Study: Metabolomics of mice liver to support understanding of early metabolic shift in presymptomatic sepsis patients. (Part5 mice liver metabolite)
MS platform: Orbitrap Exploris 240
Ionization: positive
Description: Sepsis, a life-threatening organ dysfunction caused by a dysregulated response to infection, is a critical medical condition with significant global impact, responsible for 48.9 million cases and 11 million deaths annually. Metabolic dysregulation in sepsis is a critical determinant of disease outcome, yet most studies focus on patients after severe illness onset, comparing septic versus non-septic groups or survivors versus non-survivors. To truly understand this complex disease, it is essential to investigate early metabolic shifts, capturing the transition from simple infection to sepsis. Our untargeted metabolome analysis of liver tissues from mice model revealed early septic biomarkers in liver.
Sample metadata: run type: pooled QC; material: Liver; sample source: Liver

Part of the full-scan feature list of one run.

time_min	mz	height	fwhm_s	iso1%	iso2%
8.34	236.072	1.2e5	43	-	-
8.35	310.201	7.4e5	3	-	-
8.35	682.290	5.4e5	60	35	-
8.35	964.585	3.3e5	3	46	-
8.35	315.157	3.2e5	3	-	-
8.35	183.174	1.5e5	29	-	-
8.35	136.022	1.4e5	45	-	-
8.35	83.060	1.4e5	41	-	-
8.36	294.206	1.1e6	3	-	-
8.36	920.557	5.6e5	3	56	-
8.36	221.117	4.6e5	4	-	-
8.36	272.258	3.6e5	3	-	-
8.36	460.781	2.6e5	5	-	-
8.36	237.185	2.6e5	8	-	-
8.36	116.107	1.7e5	44	-	-
8.36	116.071	1.2e5	29	-	-
8.37	832.505	1.3e6	3	40	-
8.37	876.532	8.4e5	3	47	-
8.37	403.256	7.6e5	3	52	-
8.37	175.096	7.5e5	3	-	-
8.37	211.169	5.0e5	9	-	-
8.37	119.034	4.5e5	3	-	-
8.37	307.248	2.8e5	5	-	-
8.37	438.769	2.3e5	3	-	-
8.37	115.039	2.2e5	4	-	-
8.37	416.756	2.1e5	3	80	-
8.37	512.795	1.3e5	5	-	-
8.37	228.232	1.3e5	30	-	-
8.38	568.348	1.3e6	3	33	-
8.38	436.269	4.3e5	3	-	-
8.38	101.023	4.1e5	3	-	-
8.38	269.173	2.8e5	5	-	-
8.38	253.141	2.3e5	3	-	-
8.38	157.086	2.1e5	3	-	-
8.38	123.092	1.5e5	72	-	-
8.38	85.065	1.2e5	28	-	-
8.40	524.322	9.8e5	3	30	-
8.40	480.296	6.4e5	3	25	-
8.40	358.223	2.1e5	3	-	-
8.40	725.522	2.1e5	7	-	-
8.40	344.228	1.4e5	47	-	-
8.40	782.567	1.3e5	5	-	-
8.41	298.877	1.2e5	28	-	-
8.42	367.257	4.3e5	3	-	-
8.42	301.141	1.2e5	24	-	-
8.43	330.227	3.5e5	3	-	-
8.43	86.060	2.9e5	3	-	-
8.43	296.222	1.9e5	3	-	-
8.44	183.102	5.1e5	5	-	-
8.44	256.191	3.8e5	3	-	-
8.44	135.080	2.6e5	5	-	-
8.44	165.091	2.4e5	5	-	-
8.45	310.201	9.4e5	3	-	-
8.45	205.159	4.4e5	3	-	-
8.45	368.301	4.2e5	3	-	-
8.45	294.920	3.3e5	3	-	-
8.45	265.180	2.3e5	4	-	-
8.45	315.157	1.7e5	3	-	-
8.45	289.179	1.3e5	5	-	-
8.46	198.185	3.7e5	4	-	-
8.47	301.249	6.5e5	3	19	-
8.47	253.143	3.1e5	4	-	-
8.47	289.194	2.7e5	3	-	-
8.48	291.196	1.0e6	4	19	-
8.48	331.188	7.7e5	3	-	-
8.48	165.055	3.8e5	4	-	-
8.48	197.081	2.4e5	3	-	-
8.48	307.248	2.4e5	4	-	-
8.49	240.232	3.7e5	3	-	-
8.50	365.278	6.0e5	3	-	-
8.50	186.185	3.0e5	3	-	-
8.50	279.195	1.3e5	4	-	-
8.52	280.248	7.8e5	3	-	-
8.52	263.222	5.0e5	4	-	-
8.52	315.135	3.4e5	3	-	-
8.53	221.117	1.3e6	4	15	-
8.53	238.144	6.3e5	3	-	-
8.53	294.206	4.0e5	4	-	-
8.53	320.243	3.4e5	6	-	-
8.53	313.237	1.4e5	7	-	-
8.53	703.508	1.3e5	17	-	-
8.54	367.245	1.6e5	4	-	-
8.54	327.253	1.2e5	3	-	-
8.54	335.219	1.2e5	3	-	-
8.55	230.211	4.0e5	5	-	-
8.55	217.143	1.3e5	24	-	-
8.56	253.214	2.3e5	7	-	-
8.56	594.397	1.6e5	3	-	-
8.58	782.569	1.5e5	10	-	-
8.58	581.356	1.3e5	3	-	-
8.60	241.216	1.7e5	36	-	-
8.62	235.169	1.2e6	3	15	-
8.62	256.300	8.1e5	5	21	-
8.62	213.185	1.8e5	24	-	-
8.65	247.167	1.6e5	6	-	-
8.65	225.185	1.4e5	41	-	-
8.66	337.246	1.9e5	5	-	-
8.66	255.123	1.6e5	3	-	-
8.67	267.157	8.7e5	3	-	-
8.67	189.112	7.2e5	3	-	-
8.67	129.055	6.6e5	4	-	-
8.67	87.044	5.6e5	4	-	-
8.67	101.060	3.2e5	5	-	-
8.67	316.321	2.3e5	3	-	-
8.69	332.280	5.1e5	3	-	-
8.69	297.242	5.0e5	4	-	-
8.69	337.235	4.8e5	3	-	-
8.69	279.232	4.0e5	4	-	-
8.69	315.253	3.6e5	3	-	-
8.69	353.266	3.2e5	60	-	-
8.70	315.264	7.9e5	6	17	-
8.70	382.295	4.4e5	3	-	-
8.70	181.159	1.7e5	4	-	-
8.70	163.148	1.3e5	3	-	-
8.70	288.922	1.2e5	39	-	-
8.74	186.185	2.3e5	3	-	-
8.75	219.174	4.0e5	5	-	-
8.75	288.253	1.8e5	4	-	-
8.75	221.190	1.2e5	6	-	-
8.76	212.201	4.9e5	5	-	-
8.76	279.204	3.3e5	3	-	-
8.76	163.075	3.3e5	4	-	-
8.77	98.984	3.4e5	4	-	-
8.77	177.127	2.9e5	7	-	-
8.77	211.109	2.9e5	5	-	-
8.77	332.292	2.2e5	3	-	-
8.77	193.122	1.7e5	5	-	-
8.77	155.047	1.6e5	3	-	-
8.77	159.117	1.2e5	5	-	-
8.78	176.972	1.6e5	28	-	-
8.78	678.338	1.3e5	30	-	-
8.79	759.574	5.0e5	3	-	-
8.79	269.211	2.3e5	5	-	-
8.79	100.076	2.1e5	68	-	-
8.79	119.959	1.7e5	79	-	-
8.79	244.191	1.4e5	5	-	-
8.80	376.293	1.3e6	4	-	-
8.80	444.362	1.3e6	4	30	-
8.80	451.276	9.4e5	5	42	-
8.80	413.320	4.9e5	3	-	-
8.80	498.257	2.5e5	3	-	-
8.80	145.967	1.8e5	72	-	-
8.80	388.254	1.5e5	67	-	-
8.80	432.280	1.5e5	40	-	-
8.81	863.587	1.2e6	3	34	-
8.81	879.551	1.1e6	3	-	-
8.81	213.149	9.7e5	4	-	-
8.81	203.086	9.3e5	3	-	-
8.81	91.738	8.5e5	3	-	-
8.81	93.628	6.8e5	3	-	-
8.81	93.853	6.1e5	3	-	-
8.81	581.232	5.8e5	4	-	-
8.81	94.180	4.9e5	3	-	-
8.81	868.655	4.8e5	3	55	-
8.81	474.354	4.6e5	4	-	-
8.81	503.290	4.5e5	3	-	-
8.81	412.335	4.4e5	3	-	-
8.81	271.238	4.3e5	3	-	-
8.81	657.428	4.3e5	3	92	-
8.81	513.244	4.2e5	3	-	-
8.81	91.849	4.0e5	3	-	-
8.81	613.169	3.9e5	4	-	-
8.81	394.303	3.8e5	3	-	-
8.81	457.357	3.5e5	4	-	-
8.81	824.627	3.4e5	3	-	-
8.81	497.272	3.0e5	3	-	-
8.81	635.151	2.6e5	5	-	-
8.81	603.213	2.6e5	4	-	-
8.81	169.086	2.0e5	73	-	-
8.81	322.952	1.9e5	7	-	-
8.81	782.570	1.7e5	14	-	-
8.82	316.321	5.2e5	4	-	-
8.82	127.956	1.7e5	31	-	-
8.82	173.117	1.6e5	26	-	-
8.82	131.961	1.2e5	38	-	-
8.83	783.553	1.3e6	3	-	-
8.83	310.310	1.3e6	13	23	-
8.83	349.258	6.8e5	3	-	-
8.83	267.172	6.6e5	4	-	-
8.83	332.860	1.3e5	16	-	-
8.83	425.363	1.3e5	53	-	-
8.85	257.211	1.3e6	4	15	-
8.85	366.285	8.9e5	4	-	-
8.85	387.214	6.7e5	3	-	-
8.85	199.180	2.3e5	115	-	-
8.85	281.247	1.4e5	68	-	-
8.86	335.125	1.3e6	3	22	-
8.86	248.258	4.8e5	4	-	-
8.86	239.070	3.2e5	3	-	-
8.86	310.201	3.1e5	4	-	-
8.87	265.216	5.1e5	4	-	-
8.87	351.099	2.8e5	3	-	-
8.87	344.186	2.8e5	3	-	-
8.87	181.050	2.7e5	4	-	-
8.87	308.900	2.2e5	43	-	-
8.87	227.201	1.8e5	24	-	-
8.88	195.102	5.8e5	4	-	-
8.88	223.097	4.1e5	3	-	-
8.88	177.091	1.8e5	3	-	-
8.88	222.112	1.5e5	23	-	-
8.88	318.300	1.4e5	3	-	-
8.89	266.209	1.3e6	3	-	-
8.89	269.248	5.1e5	5	-	-
8.89	332.292	2.9e5	8	-	-
8.89	450.824	1.6e5	13	-	-
8.89	250.178	1.3e5	11	-	-
8.90	309.119	2.4e5	3	-	-
8.90	226.141	1.4e5	12	-	-
8.91	445.276	1.7e5	3	-	-
8.91	326.146	1.3e5	3	-	-
8.92	383.204	7.9e5	3	19	-
8.92	143.070	2.7e5	4	-	-
8.92	378.249	2.7e5	3	-	-
8.92	553.407	2.1e5	14	-	-
8.92	681.997	2.0e5	7	-	-
8.93	223.064	1.2e6	3	-	-
8.93	167.055	6.2e5	3	-	-
8.93	129.055	6.1e5	4	-	-
8.93	203.128	4.4e5	4	-	-
8.93	281.173	4.0e5	3	-	-
8.93	299.079	3.3e5	3	-	-
8.93	411.094	3.3e5	3	-	-
8.93	217.143	3.2e5	4	-	-
8.93	149.045	2.9e5	3	-	-
8.93	698.264	2.5e5	14	-	-
8.93	111.044	2.1e5	4	-	-
8.93	683.294	1.8e5	13	-	-
8.93	226.951	1.7e5	23	-	-
8.93	239.163	1.3e5	14	-	-
8.95	371.101	6.3e5	3	29	-
8.95	298.082	5.0e5	3	-	-
8.95	299.062	3.4e5	3	-	-
8.95	181.071	2.2e5	3	-	-
8.95	115.039	1.6e5	7	-	-
8.96	330.210	2.2e5	9	-	-
8.96	102.091	1.3e5	23	-	-
8.97	186.149	1.5e5	23	-	-
8.98	181.049	4.8e5	4	-	-
8.98	317.115	3.9e5	4	-	-
8.98	136.022	1.2e5	19	-	-
8.99	233.211	4.9e5	3	-	-
8.99	359.291	2.9e5	4	-	-
8.99	207.174	1.6e5	18	-	-
9.00	332.331	2.8e5	4	-	-
9.00	258.279	1.2e5	3	-	-
9.01	277.237	2.7e5	3	-	-
9.02	399.235	6.6e5	4	-	-
9.02	359.243	3.1e5	4	-	-
9.03	293.209	2.0e5	3	-	-
9.03	253.216	1.7e5	16	-	-
9.03	263.889	1.2e5	11	-	-
9.04	271.227	1.3e6	5	17	-
9.04	285.242	8.2e5	5	-	-
9.04	217.106	1.2e5	24	-	-
9.05	275.258	7.0e5	3	-	-
9.05	355.215	3.2e5	3	-	-
9.05	133.086	2.0e5	23	-	-
9.07	233.190	1.2e6	3	-	-
9.07	275.222	7.6e5	4	-	-
9.07	292.284	7.0e5	3	-	-
9.07	183.174	2.6e5	5	-	-
9.07	659.482	2.2e5	24	-	-
9.07	316.321	2.2e5	3	-	-
9.07	163.112	1.9e5	8	-	-
9.07	399.179	1.9e5	3	-	-
9.07	332.160	1.7e5	22	-	-
9.07	304.175	1.6e5	80	-	-
9.07	298.877	1.3e5	18	-	-
9.08	392.281	6.3e5	5	-	-
9.08	357.244	5.1e5	5	-	-
9.08	396.240	1.5e5	5	-	-
9.08	131.961	1.4e5	8	-	-
9.08	333.300	1.3e5	22	-	-
9.09	719.491	8.4e5	3	-	-
9.09	397.237	6.2e5	5	22	-
9.09	381.299	5.1e5	16	-	-
9.09	375.255	3.5e5	4	-	-
9.09	406.297	3.5e5	4	-	-
9.09	727.478	3.0e5	3	-	-
9.09	415.248	2.6e5	5	-	-
9.09	411.252	2.5e5	5	-	-
9.09	131.070	2.3e5	3	-	-
9.09	116.107	1.6e5	22	-	-
9.09	288.922	1.3e5	20	-	-
9.10	659.983	1.9e5	18	-	-
9.10	394.316	1.5e5	4	-	-
9.10	422.348	1.4e5	4	-	-
9.10	173.078	1.4e5	24	-	-
9.10	123.080	1.4e5	22	-	-
9.10	172.153	1.3e5	23	-	-
9.11	321.167	6.4e5	4	-	-
9.11	886.541	2.5e5	5	-	-
9.12	297.082	3.7e5	4	-	-
9.12	749.402	1.3e5	5	-	-
9.13	200.201	1.2e6	4	15	-
9.13	592.128	2.1e5	3	-	-
9.13	283.175	1.3e5	5	-	-
9.14	421.323	3.7e5	3	-	-
9.14	363.320	3.7e5	4	-	-
9.14	675.558	1.9e5	6	-	-
9.14	450.824	1.8e5	7	-	-
9.14	788.480	1.6e5	8	-	-
9.14	460.780	1.4e5	3	-	-
9.15	791.091	1.8e5	5	-	-
9.15	174.128	1.3e5	10	-	-
9.16	675.510	3.0e5	13	-	-
9.16	115.039	1.7e5	13	-	-
9.16	388.254	1.2e5	3	-	-
9.16	361.327	1.2e5	4	-	-
9.17	247.227	8.3e5	6	-	-
9.17	423.241	6.5e5	3	-	-
9.17	467.205	3.2e5	3	-	-
9.17	445.224	2.5e5	3	-	-
9.17	227.164	1.5e5	7	-	-
9.17	83.060	1.3e5	21	-	-
9.17	660.488	1.3e5	7	-	-
9.17	616.463	1.2e5	3	-	-
9.18	421.223	1.2e6	3	17	-
9.18	416.268	9.8e5	4	-	-
9.18	459.179	8.4e5	3	-	-
9.18	319.284	8.2e5	4	-	-
9.18	746.931	3.6e5	11	-	-
9.18	572.437	1.9e5	5	-	-
9.18	269.210	1.3e5	7	-	-
9.18	742.984	1.3e5	5	-	-
9.20	886.477	4.5e5	10	-	-
9.20	675.653	4.1e5	5	-	-
9.20	326.378	3.8e5	3	-	-
9.20	705.735	2.6e5	7	-	-
9.20	834.625	2.5e5	8	-	-
9.20	226.141	1.5e5	5	-	-
9.20	213.185	1.4e5	3	-	-
9.20	553.407	1.4e5	7	-	-
9.20	107.085	1.3e5	5	-	-
9.21	308.280	5.7e5	9	-	-
9.21	709.584	3.1e5	12	-	-
9.21	749.294	2.8e5	11	-	-
9.21	789.370	2.7e5	7	-	-
9.21	528.411	2.6e5	5	-	-
9.21	484.385	2.4e5	7	-	-
9.21	387.274	2.4e5	5	-	-
9.21	422.311	1.9e5	3	-	-
9.22	291.253	1.1e6	8	16	-
9.22	682.290	5.8e5	8	30	-
9.22	335.279	5.6e5	8	-	-
9.22	352.306	5.2e5	7	-	-
9.22	886.228	5.0e5	10	-	-
9.22	396.332	3.7e5	9	-	-
9.22	784.035	3.1e5	5	-	-
9.22	440.358	3.0e5	4	-	-
9.22	787.148	2.0e5	6	-	-
9.22	130.963	1.4e5	77	-	-
9.23	709.235	7.7e5	10	-	-
9.23	834.452	5.2e5	13	-	-
9.23	742.826	4.2e5	5	-	-
9.23	787.759	4.0e5	12	126	-
9.23	709.484	3.9e5	9	-	-
9.23	834.567	3.5e5	14	-	-
9.23	945.442	3.2e5	12	-	-
9.23	747.614	3.0e5	13	-	-
9.23	835.625	3.0e5	7	-	-
9.23	675.556	2.8e5	3	-	-
9.23	685.436	1.8e5	23	-	-
9.23	194.116	1.5e5	8	-	-
9.23	280.105	1.2e5	8	-	-
9.24	746.563	1.1e6	11	33	-
9.24	834.216	9.5e5	8	-	-
9.24	746.457	9.3e5	10	-	-
9.24	709.386	7.6e5	5	-	-
9.24	834.156	7.1e5	8	-	-
9.24	746.720	6.5e5	10	59	-
9.24	746.773	6.0e5	7	-	-
9.24	709.134	5.7e5	10	-	-
9.24	886.603	4.0e5	8	-	-
9.24	749.506	3.8e5	5	-	-
9.24	789.426	3.3e5	11	59	-
9.24	711.879	2.6e5	7	-	-
9.25	787.927	1.2e6	7	-	-
9.25	788.038	1.1e6	7	57	-
9.25	788.093	1.0e6	9	30	-
9.25	788.149	8.4e5	8	52	-
9.25	834.392	8.2e5	6	40	-
9.25	709.335	8.0e5	8	-	-
9.25	834.098	7.4e5	3	-	-
9.25	886.291	6.3e5	7	-	-
9.25	787.704	4.5e5	6	-	-
9.25	710.434	4.1e5	4	-	-
9.25	747.876	4.0e5	9	-	-
9.25	789.315	4.0e5	3	-	-
9.25	675.462	3.5e5	5	-	-
9.25	886.414	3.5e5	11	-	-
9.25	758.568	2.6e5	13	-	-
9.25	881.789	2.1e5	6	-	-
9.25	711.931	1.9e5	9	-	-
9.25	791.255	1.8e5	4	-	-
9.25	788.867	1.7e5	6	-	-
9.26	394.280	1.3e6	5	17	-
9.26	834.510	1.2e6	3	27	-
9.26	709.284	1.2e6	5	27	-
9.26	746.510	1.1e6	7	50	-
